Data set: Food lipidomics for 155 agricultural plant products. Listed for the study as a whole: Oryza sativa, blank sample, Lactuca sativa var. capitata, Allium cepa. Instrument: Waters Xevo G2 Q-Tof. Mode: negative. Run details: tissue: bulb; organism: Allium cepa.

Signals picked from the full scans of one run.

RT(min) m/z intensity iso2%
8.16 1220.873 1.8e2 -
8.16 148.052 2.1e2 -
8.16 673.488 2.0e2 -
8.17 1122.921 5.8e2 -
8.17 318.719 1.9e2 -
8.17 127.051 1.9e2 -
8.17 139.009 2.5e2 -
8.17 221.837 2.3e2 -
8.17 486.293 1.8e2 -
8.18 139.005 4.8e2 -
8.18 320.708 1.9e2 -
8.18 670.453 4.6e2 -
8.18 697.483 3.3e2 -
8.19 695.460 4.6e2 -
8.19 221.847 4.5e2 -
8.19 106.039 2.9e2 -
8.20 125.035 2.5e2 -
8.20 136.048 2.3e2 -
8.20 121.039 1.7e2 -
8.20 124.051 3.1e2 -
8.20 672.473 1.9e2 -
8.20 673.478 1.7e2 -
8.21 201.959 2.2e2 -
8.22 324.712 2.1e2 -
8.22 694.458 1.8e2 -
8.22 696.470 5.5e2 -
8.22 691.437 4.2e2 -
8.23 120.054 2.3e2 -
8.23 842.597 1.7e2 -
8.23 182.834 5.0e2 -
8.23 870.609 4.4e2 -
8.23 108.050 3.7e2 -
8.24 263.889 3.3e2 -
8.24 125.032 2.0e2 -
8.25 692.439 2.3e2 -
8.25 136.052 1.7e2 -
8.25 188.853 1.9e2 -
8.26 123.055 2.8e2 -
8.26 320.710 1.8e2 -
8.26 142.882 5.3e2 -
